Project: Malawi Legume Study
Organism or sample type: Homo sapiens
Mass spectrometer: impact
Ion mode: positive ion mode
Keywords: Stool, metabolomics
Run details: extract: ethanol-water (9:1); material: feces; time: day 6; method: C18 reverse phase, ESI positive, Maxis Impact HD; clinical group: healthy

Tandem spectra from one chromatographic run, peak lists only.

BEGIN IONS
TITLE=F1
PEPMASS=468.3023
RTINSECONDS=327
468.306 100
466.335 4
466.226 3
461.938 3
447.312 7
446.362 3
445.078 3
445.007 3
435.036 5
419.176 6
415.032 5
411.989 5
396.035 3
394.089 4
385.244 3
384.865 4
368.851 3
330.249 4
328.293 3
321.045 5
312.218 3
275.178 4
234.953 4
223.097 3
190.944 4
185.081 4
184.072 37
175.012 3
166.025 4
163.012 3
143.040 3
126.023 4
124.996 5
104.106 17
86.094 5
85.028 4
END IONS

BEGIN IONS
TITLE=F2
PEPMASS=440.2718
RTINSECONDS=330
440.278 47
438.435 9
438.319 27
438.278 15
436.002 9
423.284 9
422.271 34
421.123 9
405.348 8
402.307 27
398.921 10
390.232 10
384.287 23
383.323 15
383.294 13
370.959 9
356.236 9
356.083 9
300.258 44
299.253 100
299.136 8
298.234 9
283.172 8
275.060 11
265.144 11
242.202 9
194.930 11
185.129 8
165.088 9
165.064 8
159.115 16
147.114 9
142.026 11
141.110 11
111.078 12
99.991 10
END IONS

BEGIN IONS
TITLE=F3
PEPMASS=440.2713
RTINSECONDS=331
440.273 46
438.314 20
422.276 30
417.009 5
401.321 7
384.291 11
383.297 15
379.220 8
366.079 5
309.211 5
300.259 37
299.257 100
299.212 6
299.188 6
298.098 5
269.263 6
268.263 18
268.220 5
243.219 5
242.942 6
228.148 6
216.057 7
209.133 8
199.146 9
198.057 5
197.023 5
189.168 5
187.111 5
175.115 8
144.091 5
142.026 5
135.118 5
133.103 9
117.105 5
115.069 5
98.980 4
END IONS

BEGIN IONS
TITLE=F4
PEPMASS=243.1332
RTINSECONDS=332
243.132 100
233.032 4
223.116 3
221.020 5
217.090 4
212.905 5
207.136 5
197.016 5
149.015 5
133.098 6
127.019 4
97.099 7
END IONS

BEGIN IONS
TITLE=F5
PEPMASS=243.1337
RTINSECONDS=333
243.133 100
237.022 5
233.127 10
219.072 6
191.119 9
174.943 4
151.152 5
135.080 4
125.023 5
122.101 6
79.055 6
END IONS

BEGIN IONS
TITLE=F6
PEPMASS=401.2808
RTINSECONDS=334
401.285 100
399.262 7
398.958 7
396.934 7
394.198 6
377.992 11
368.021 7
361.879 6
355.134 6
355.096 6
353.060 7
341.009 7
340.212 8
332.164 5
301.181 10
297.256 6
295.170 8
291.229 8
285.950 6
276.159 10
262.091 9
239.216 9
233.185 15
180.118 7
178.935 8
175.021 6
172.954 10
142.927 7
136.060 5
131.975 10
125.065 14
115.956 7
97.099 10
80.944 6
END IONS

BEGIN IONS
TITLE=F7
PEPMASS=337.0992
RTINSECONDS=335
337.104 100
335.293 2
335.213 2
335.186 3
330.253 4
330.183 2
309.899 2
295.075 4
294.746 3
277.179 3
271.083 2
261.085 4
259.079 4
254.060 3
235.115 3
224.827 4
214.073 2
191.090 3
189.158 5
168.998 4
137.052 4
121.063 3
END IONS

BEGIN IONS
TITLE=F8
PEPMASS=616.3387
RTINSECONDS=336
616.343 79
613.876 32
599.275 31
598.323 39
539.998 83
528.541 29
476.000 38
455.980 39
415.981 38
413.976 36
412.215 37
393.966 33
375.934 37
354.939 36
353.948 62
352.985 31
352.946 36
349.949 34
334.936 46
333.942 37
324.243 36
314.279 58
313.271 78
309.950 63
267.928 29
265.941 39
247.928 42
246.921 62
245.928 100
243.937 62
235.985 32
230.203 31
189.097 34
188.089 39
167.935 32
90.975 28
END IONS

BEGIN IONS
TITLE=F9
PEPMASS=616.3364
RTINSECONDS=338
616.340 100
598.354 16
583.492 16
581.327 24
558.006 15
533.296 14
532.303 24
475.984 15
457.963 14
456.004 17
413.974 22
406.348 17
393.958 13
351.959 13
314.284 19
313.271 77
311.947 17
290.009 14
286.072 16
268.950 14
267.935 20
247.933 22
246.913 15
245.937 28
244.920 13
243.945 27
241.942 17
227.950 15
227.057 14
220.037 14
189.094 15
188.086 13
152.075 14
140.071 24
135.052 13
122.059 27
END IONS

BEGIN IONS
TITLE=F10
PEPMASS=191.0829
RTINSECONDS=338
191.083 100
189.069 16
167.948 6
165.072 15
135.077 10
END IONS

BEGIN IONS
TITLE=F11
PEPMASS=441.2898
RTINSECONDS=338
441.285 13
439.326 5
438.350 3
437.176 3
429.982 4
423.264 5
422.262 18
418.012 4
416.058 3
410.769 4
388.940 3
380.221 7
379.210 3
356.008 4
328.916 5
318.153 3
307.132 4
301.265 3
300.256 24
299.259 100
299.220 7
279.136 3
277.179 3
268.263 21
267.046 3
221.021 3
216.052 6
180.015 3
173.982 3
143.085 3
141.069 4
98.982 5
85.101 3
85.028 3
82.938 3
81.065 4
END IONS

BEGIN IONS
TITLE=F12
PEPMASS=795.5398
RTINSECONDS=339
795.533 100
792.090 6
758.394 4
755.210 5
750.954 6
743.504 5
640.678 7
638.279 4
628.359 4
596.092 5
581.091 4
553.139 4
547.215 6
541.075 5
538.528 18
493.140 4
492.357 5
491.228 7
458.474 4
457.204 5
449.056 5
427.983 6
373.110 5
369.348 4
324.092 5
322.859 4
317.160 5
273.165 4
268.260 6
259.002 4
251.097 6
225.180 6
173.016 7
117.985 4
117.090 6
104.105 6
END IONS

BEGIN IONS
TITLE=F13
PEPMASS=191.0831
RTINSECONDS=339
191.082 100
189.071 14
187.091 5
164.115 8
152.043 6
148.079 5
99.077 5
END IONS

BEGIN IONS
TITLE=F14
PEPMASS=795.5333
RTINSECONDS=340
795.538 100
774.378 3
769.272 3
758.174 3
751.199 3
746.970 3
743.515 4
737.608 4
726.956 3
680.819 3
659.120 4
629.615 3
607.985 3
539.508 3
538.524 9
521.286 3
517.014 3
514.170 4
503.954 4
494.160 3
490.313 4
489.662 5
489.037 4
487.531 4
477.814 4
394.074 4
362.192 3
324.727 4
300.254 4
288.171 3
284.036 3
283.099 5
264.988 3
262.100 3
233.173 3
216.122 3
END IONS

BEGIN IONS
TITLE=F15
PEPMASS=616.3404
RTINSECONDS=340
616.339 80
599.326 19
598.335 30
580.314 33
558.006 23
540.006 55
539.958 27
533.310 20
532.303 19
532.262 23
503.665 20
477.979 18
475.983 27
455.995 45
413.973 69
401.082 17
331.953 58
329.952 24
315.278 21
313.270 100
289.932 35
285.941 21
274.925 21
269.934 19
267.939 21
260.944 18
257.991 25
248.915 32
247.930 36
243.940 20
229.920 28
189.099 19
188.975 17
188.089 49
183.955 18
169.957 17
END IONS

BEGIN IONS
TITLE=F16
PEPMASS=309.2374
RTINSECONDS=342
309.237 100
307.215 8
307.187 4
307.092 5
298.035 5
296.007 5
288.092 7
274.941 4
273.877 5
271.768 4
270.270 5
266.138 7
260.222 6
260.086 6
259.140 10
257.141 6
250.111 6
245.149 5
237.028 6
221.049 7
213.006 4
202.162 5
195.065 6
184.835 5
183.109 6
174.134 4
164.836 6
153.008 8
151.973 6
150.003 8
147.072 5
108.086 4
95.085 7
END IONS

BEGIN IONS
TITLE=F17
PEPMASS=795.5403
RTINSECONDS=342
795.535 100
793.382 2
792.821 2
787.740 2
770.978 3
753.090 2
751.070 2
677.736 2
665.799 2
659.281 2
641.249 2
478.228 4
475.154 2
466.267 2
447.402 3
431.152 2
421.437 2
393.885 2
393.150 2
391.182 2
367.118 2
355.152 2
331.196 2
331.039 2
314.005 2
313.917 2
312.280 2
307.902 2
268.986 3
263.087 2
254.938 2
254.088 2
249.072 2
175.035 2
160.954 2
142.934 2
END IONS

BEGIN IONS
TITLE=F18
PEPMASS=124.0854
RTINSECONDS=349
124.086 100
83.061 18
END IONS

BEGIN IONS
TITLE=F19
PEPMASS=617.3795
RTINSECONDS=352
617.380 76
558.013 43
539.999 100
539.916 12
537.671 11
528.319 15
477.981 41
475.989 28
455.982 14
413.982 29
393.967 30
373.953 15
353.950 12
351.955 24
331.951 40
329.956 26
289.941 35
287.947 48
277.095 12
274.931 30
272.942 12
269.997 13
269.931 22
267.940 14
254.923 25
248.922 16
247.928 35
246.922 57
245.933 61
243.938 20
210.916 12
206.949 13
191.952 13
188.085 12
185.947 15
182.965 21
END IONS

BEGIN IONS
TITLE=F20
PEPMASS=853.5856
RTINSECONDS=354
853.576 100
851.461 6
850.587 10
850.065 7
812.449 5
810.440 6
800.572 6
787.715 6
778.323 6
741.153 5
728.479 6
617.063 6
586.996 5
578.155 6
535.084 5
470.920 7
469.804 5
446.666 8
439.045 6
412.840 6
408.193 8
396.147 11
357.945 9
350.898 5
341.026 6
300.870 6
292.995 5
285.247 5
250.070 6
229.153 6
201.165 5
196.977 7
175.029 6
161.995 5
160.928 9
104.109 5
END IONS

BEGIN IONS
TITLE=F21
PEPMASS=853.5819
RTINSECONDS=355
853.578 100
849.582 5
832.978 4
831.162 5
821.376 4
799.249 5
791.175 4
790.298 7
746.803 5
675.776 5
673.941 5
638.212 4
633.219 5
624.170 5
622.991 5
565.164 4
521.031 4
485.995 4
477.053 5
469.085 4
460.255 5
429.684 5
418.117 4
408.290 5
389.984 4
367.130 5
338.753 4
331.199 4
307.262 5
304.940 4
291.077 8
242.961 5
229.935 6
140.042 6
130.078 4
128.955 4
END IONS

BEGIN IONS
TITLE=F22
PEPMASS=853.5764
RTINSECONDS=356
853.576 100
852.041 2
851.752 3
849.635 3
844.101 3
788.466 2
751.284 2
734.349 2
731.783 3
687.932 4
686.195 2
682.023 3
675.138 2
651.265 3
611.039 2
591.338 2
586.041 3
516.282 2
502.022 2
493.879 2
462.106 4
455.070 2
449.805 2
443.004 2
435.183 2
409.022 2
391.080 2
371.697 3
345.006 2
325.255 2
281.025 2
275.195 2
265.108 2
260.014 2
210.145 2
150.016 2
END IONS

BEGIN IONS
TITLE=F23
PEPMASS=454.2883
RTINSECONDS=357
454.289 59
437.284 3
436.282 21
395.243 2
394.246 2
393.239 5
315.275 3
314.273 14
313.272 100
282.275 7
216.062 8
109.102 2
END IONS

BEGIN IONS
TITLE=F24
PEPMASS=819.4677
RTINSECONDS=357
736.334 2
689.054 2
676.044 2
611.062 3
565.341 3
518.331 2
488.199 2
423.233 3
422.237 23
422.197 4
421.229 100
399.251 5
369.192 3
352.676 2
347.194 2
321.138 11
310.956 2
288.787 2
228.973 4
226.037 2
203.046 2
184.069 3
146.983 2
END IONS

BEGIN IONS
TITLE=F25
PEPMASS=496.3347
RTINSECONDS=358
496.335 26
453.542 3
353.303 2
337.202 2
313.275 7
185.071 9
184.071 100
161.862 2
125.000 7
101.994 2
101.069 3
END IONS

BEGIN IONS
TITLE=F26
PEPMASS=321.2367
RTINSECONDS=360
321.241 100
319.199 7
304.260 5
300.022 8
278.196 7
273.968 5
271.125 6
263.231 6
261.218 9
258.033 7
256.221 6
249.141 11
246.916 4
244.953 5
243.204 4
234.871 9
221.224 7
217.090 4
187.140 8
186.150 5
178.039 5
177.159 5
173.129 7
137.103 6
126.129 6
125.033 9
121.100 7
121.065 8
97.101 8
95.083 12
84.079 7
END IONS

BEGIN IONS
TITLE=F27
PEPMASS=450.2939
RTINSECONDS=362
450.294 100
436.284 6
432.321 3
432.295 3
422.042 4
420.311 3
409.117 3
393.241 5
376.263 4
359.251 3
359.172 3
340.999 3
340.188 4
331.284 3
313.272 41
313.213 3
297.297 3
296.293 20
282.283 6
279.239 4
278.285 25
245.149 3
235.248 6
216.061 4
213.155 3
199.054 3
180.173 4
180.145 3
178.168 3
155.010 7
154.156 3
154.005 3
143.092 3
137.129 4
95.028 5
84.080 3
END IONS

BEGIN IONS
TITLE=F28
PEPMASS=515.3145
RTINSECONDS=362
515.310 100
511.105 8
505.316 6
492.055 6
490.029 7
477.477 6
470.174 6
468.935 8
468.134 7
458.954 8
453.202 5
449.253 6
423.295 7
422.211 7
412.672 6
402.737 8
397.813 8
373.762 6
343.306 6
334.285 6
322.957 9
322.857 9
321.039 9
315.185 8
314.128 6
313.280 5
283.043 6
249.013 6
244.917 6
227.042 6
187.139 8
182.072 5
179.972 7
178.094 7
161.086 9
131.079 6
END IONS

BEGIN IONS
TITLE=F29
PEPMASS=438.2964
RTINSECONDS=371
438.292 100
436.268 6
436.204 3
425.717 4
422.918 3
422.303 5
420.289 8
420.082 3
407.712 3
401.123 3
381.167 4
364.857 3
363.696 7
295.225 3
285.297 4
285.248 5
284.294 9
267.288 11
266.282 29
264.252 4
250.943 4
230.103 5
228.981 3
223.237 3
202.094 4
190.959 3
184.076 4
165.009 3
157.019 3
155.005 4
142.025 3
140.068 4
136.058 4
132.969 3
127.069 4
98.983 3
END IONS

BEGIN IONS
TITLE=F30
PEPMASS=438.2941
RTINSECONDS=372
438.296 100
436.257 3
430.252 3
423.296 5
421.265 4
420.278 10
401.236 3
399.295 3
396.281 3
395.254 3
386.693 3
345.011 3
340.869 4
319.862 4
311.146 4
299.256 8
297.279 3
286.247 3
285.288 3
284.295 14
271.005 3
267.287 8
266.282 28
240.272 4
234.042 4
223.146 3
219.226 5
198.145 3
171.064 3
161.133 3
158.930 3
142.019 5
140.065 3
126.054 3
111.111 3
109.099 3
END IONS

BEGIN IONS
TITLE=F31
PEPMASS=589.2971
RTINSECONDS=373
589.300 20
587.310 8
519.332 5
518.323 11
467.200 5
465.206 6
464.215 20
463.199 5
460.248 6
459.239 4
441.705 4
404.193 8
396.209 4
382.817 5
352.391 4
344.165 10
343.161 9
332.180 5
311.147 5
304.177 7
303.166 44
301.153 17
300.143 27
299.138 100
298.122 5
271.144 8
257.129 8
240.127 5
233.146 5
223.124 6
211.119 11
186.090 5
181.106 12
180.099 43
179.973 6
166.093 4
END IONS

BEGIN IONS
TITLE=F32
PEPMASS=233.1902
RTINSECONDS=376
233.188 100
229.973 7
218.154 5
217.155 18
216.095 6
211.198 5
207.059 9
196.096 4
192.081 7
189.116 16
186.934 8
177.128 5
155.975 5
149.013 16
136.926 6
135.087 9
132.958 6
130.999 5
85.022 7
END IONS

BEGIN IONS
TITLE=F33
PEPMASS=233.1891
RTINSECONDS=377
233.187 100
223.102 11
219.110 7
217.152 13
217.071 8
203.143 11
191.128 6
179.118 8
175.908 12
159.095 9
155.180 6
137.128 11
134.995 8
132.828 8
130.069 8
125.023 7
123.077 7
121.103 7
105.034 6
85.100 11
END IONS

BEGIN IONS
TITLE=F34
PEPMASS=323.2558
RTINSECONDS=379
323.251 100
321.236 6
305.107 4
297.115 3
292.103 3
288.150 4
286.228 3
284.247 3
283.264 11
283.227 4
283.163 3
265.248 11
217.099 5
195.167 4
195.013 4
191.150 5
181.155 3
171.133 3
167.140 5
159.030 4
151.154 4
149.126 4
135.114 4
129.091 5
127.151 5
125.083 4
116.016 5
84.958 4
END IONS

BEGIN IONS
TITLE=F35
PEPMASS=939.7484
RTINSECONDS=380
641.490 8
640.487 33
639.484 100
639.349 3
376.245 3
375.241 17
358.233 5
357.229 36
345.236 8
340.219 3
339.220 22
321.206 4
END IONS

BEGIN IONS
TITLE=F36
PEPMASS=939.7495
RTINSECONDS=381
791.302 2
788.370 2
642.471 3
641.489 10
640.492 40
639.484 100
639.371 2
639.329 2
639.246 3
638.181 3
637.467 4
563.314 3
515.265 3
475.160 2
460.253 2
443.367 2
441.168 3
433.156 3
432.763 2
419.275 3
389.891 3
380.249 2
376.243 4
375.239 21
358.239 3
357.670 3
357.232 34
345.232 9
340.227 4
339.220 21
321.207 10
311.917 2
300.998 2
262.252 2
165.090 2
104.109 3
END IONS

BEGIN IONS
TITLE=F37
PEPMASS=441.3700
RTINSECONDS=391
441.366 100
439.381 25
439.291 29
438.813 30
438.357 30
424.357 32
423.382 44
422.661 32
421.278 27
409.215 30
401.219 54
399.238 25
398.292 33
355.216 29
342.266 30
338.963 24
317.188 31
272.214 26
267.283 24
266.284 38
263.034 24
255.198 29
247.202 25
245.192 27
235.200 24
221.941 26
219.126 28
201.159 40
191.176 25
176.029 32
173.023 27
147.113 29
125.099 24
123.043 24
95.086 40
83.084 26
END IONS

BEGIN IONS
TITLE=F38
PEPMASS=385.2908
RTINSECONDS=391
385.292 100
375.257 6
367.310 7
366.048 4
355.229 5
354.911 8
348.305 5
329.962 10
324.107 6
323.028 7
313.288 6
300.267 7
288.266 9
247.984 6
245.181 8
243.057 4
235.970 7
148.854 6
146.139 6
135.119 7
121.101 6
82.944 7
END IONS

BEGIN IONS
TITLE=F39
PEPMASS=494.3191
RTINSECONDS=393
494.320 24
492.708 6
492.238 7
491.393 7
491.326 6
479.329 8
452.507 9
451.985 8
450.218 7
360.295 7
354.878 7
354.301 19
353.314 15
353.283 10
324.246 6
317.193 8
314.283 6
313.267 7
311.260 7
258.116 8
240.155 10
236.247 7
214.046 7
206.993 7
195.939 6
195.061 6
195.019 7
186.134 6
185.087 8
184.073 100
184.042 6
179.181 8
155.007 6
125.002 9
123.115 8
104.106 23
END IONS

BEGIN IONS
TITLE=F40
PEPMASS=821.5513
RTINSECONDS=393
821.545 100
817.683 9
778.368 9
766.395 9
715.992 7
694.216 7
689.637 11
675.796 9
631.235 7
619.933 8
558.264 7
556.128 6
547.603 10
528.266 9
519.309 10
508.232 9
465.293 8
431.265 9
422.863 9
413.260 10
412.211 7
376.224 10
354.198 7
313.278 7
308.923 9
300.983 9
271.956 8
262.153 7
225.019 7
205.137 10
184.072 14
155.077 9
146.980 8
131.067 6
125.015 7
124.934 7
END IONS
